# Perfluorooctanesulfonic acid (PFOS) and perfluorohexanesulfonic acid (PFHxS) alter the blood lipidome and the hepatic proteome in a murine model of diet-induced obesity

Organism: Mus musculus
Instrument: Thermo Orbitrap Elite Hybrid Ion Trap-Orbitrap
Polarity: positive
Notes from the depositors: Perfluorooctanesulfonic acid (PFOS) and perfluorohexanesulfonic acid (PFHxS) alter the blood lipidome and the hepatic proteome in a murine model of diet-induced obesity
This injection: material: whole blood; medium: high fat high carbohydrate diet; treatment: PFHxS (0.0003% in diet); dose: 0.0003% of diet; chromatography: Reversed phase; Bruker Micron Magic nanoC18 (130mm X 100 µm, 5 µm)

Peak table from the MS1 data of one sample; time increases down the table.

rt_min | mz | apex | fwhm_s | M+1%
5.06 | 925.270 | 1.6e3 | 23 | -
5.06 | 1115.286 | 1.3e3 | 25 | 54
5.06 | 855.207 | 1.2e3 | 16 | 76
5.06 | 760.220 | 1.2e3 | 23 | -
5.06 | 376.260 | 7.3e2 | 10 | -
5.12 | 1186.308 | 2.7e3 | 22 | -
5.31 | 1111.289 | 3.0e3 | 7 | 110
5.31 | 454.867 | 9.5e2 | 9 | -
5.31 | 452.870 | 8.8e2 | 19 | -
5.31 | 1294.364 | 8.7e2 | 22 | -
5.33 | 884.617 | 8.8e2 | 73 | -
5.43 | 742.685 | 1.0e3 | 121 | -
5.58 | 419.316 | 8.9e2 | 105 | -
5.58 | 977.629 | 7.6e2 | 84 | -
5.58 | 1004.567 | 7.4e2 | 46 | -
5.60 | 358.071 | 6.6e2 | 30 | -
5.60 | 1115.287 | 6.5e2 | 12 | -
5.62 | 362.025 | 8.4e2 | 31 | -
5.68 | 685.673 | 6.8e2 | 18 | -
5.72 | 900.582 | 6.7e2 | 59 | -
5.75 | 850.251 | 1.0e4 | 7 | 71
5.75 | 1037.270 | 7.6e3 | 9 | 87
5.75 | 815.214 | 7.6e3 | 7 | 64
5.75 | 1072.307 | 7.2e3 | 9 | 93
5.75 | 1146.326 | 5.9e3 | 7 | 97
5.75 | 1111.289 | 5.1e3 | 12 | 104
5.75 | 1186.308 | 4.7e3 | 7 | 118
5.75 | 1221.346 | 4.3e3 | 7 | 103
5.75 | 834.220 | 4.2e3 | 9 | 69
5.75 | 1185.307 | 3.9e3 | 9 | -
5.75 | 963.252 | 3.6e3 | 9 | 88
5.75 | 998.288 | 3.0e3 | 10 | 82
5.75 | 924.270 | 3.0e3 | 10 | 82
5.75 | 889.233 | 2.9e3 | 7 | -
5.75 | 1261.327 | 2.8e3 | 9 | -
5.75 | 890.234 | 2.7e3 | 7 | 80
5.75 | 644.673 | 8.3e2 | 34 | 54
5.75 | 982.584 | 7.4e2 | 82 | -
5.78 | 906.599 | 8.7e2 | 69 | -
5.78 | 654.125 | 8.4e2 | 14 | -
5.81 | 786.649 | 1.6e3 | 88 | -
5.81 | 394.301 | 7.8e2 | 35 | -
5.83 | 430.888 | 8.1e3 | 10 | 9
5.83 | 428.891 | 4.2e3 | 8 | -
5.83 | 434.882 | 2.6e3 | 8 | -
5.83 | 371.316 | 1.7e3 | 43 | -
5.83 | 452.870 | 1.3e3 | 15 | -
5.83 | 449.121 | 7.0e2 | 48 | -
5.87 | 646.713 | 8.1e2 | 26 | -
5.89 | 764.667 | 1.9e3 | 97 | -
5.92 | 644.718 | 2.3e3 | 154 | -
5.92 | 696.664 | 9.9e2 | 26 | -
5.92 | 628.707 | 8.6e2 | 25 | 51
5.92 | 922.563 | 7.4e2 | 86 | -
5.94 | 658.672 | 9.3e2 | 12 | -
5.94 | 674.683 | 9.0e2 | 29 | -
5.98 | 636.690 | 1.2e3 | 19 | -
5.98 | 647.681 | 1.0e3 | 34 | 42
5.98 | 630.194 | 8.5e2 | 15 | -
5.98 | 579.724 | 8.1e2 | 60 | -
6.00 | 808.631 | 1.4e3 | 100 | -
6.00 | 540.733 | 1.4e3 | 108 | -
6.03 | 824.596 | 1.3e3 | 80 | -
6.03 | 1064.495 | 7.0e2 | 22 | -
6.05 | 430.888 | 5.2e3 | 7 | -
6.07 | 434.882 | 2.3e3 | 6 | -
6.10 | 576.715 | 1.1e3 | 44 | -
6.10 | 614.707 | 7.0e2 | 43 | -
6.10 | 655.663 | 6.7e2 | 26 | -
6.10 | 972.545 | 6.5e2 | 34 | -
6.12 | 704.646 | 2.1e3 | 91 | -
6.12 | 846.578 | 1.3e3 | 63 | -
6.12 | 492.052 | 7.1e2 | 9 | -
6.12 | 668.676 | 6.8e2 | 34 | -
6.15 | 524.768 | 2.1e3 | 143 | -
6.15 | 780.632 | 1.1e3 | 75 | -
6.15 | 802.614 | 9.4e2 | 49 | -
6.17 | 666.699 | 2.2e3 | 99 | -
6.17 | 852.595 | 1.2e3 | 66 | -
6.17 | 577.680 | 8.9e2 | 50 | -
6.17 | 719.611 | 7.4e2 | 43 | -
6.20 | 688.682 | 1.7e3 | 122 | -
6.20 | 732.646 | 1.5e3 | 118 | -
6.20 | 988.510 | 8.1e2 | 34 | -
6.22 | 690.658 | 8.6e2 | 10 | -
6.22 | 928.581 | 8.3e2 | 69 | -
6.22 | 994.527 | 6.7e2 | 75 | -
6.25 | 587.706 | 1.5e3 | 41 | -
6.25 | 548.727 | 9.2e2 | 74 | -
6.25 | 950.562 | 8.4e2 | 67 | -
6.28 | 758.650 | 7.7e2 | 23 | -
6.28 | 696.664 | 6.5e2 | 11 | -
6.31 | 441.298 | 9.5e2 | 11 | -
6.31 | 661.680 | 6.7e2 | 14 | -
6.33 | 830.613 | 1.1e3 | 82 | -
6.33 | 944.546 | 7.5e2 | 60 | -
6.35 | 625.698 | 1.3e3 | 59 | -
6.35 | 516.740 | 8.2e2 | 49 | -
6.38 | 557.741 | 7.6e2 | 96 | -
6.38 | 521.118 | 6.6e2 | 49 | -
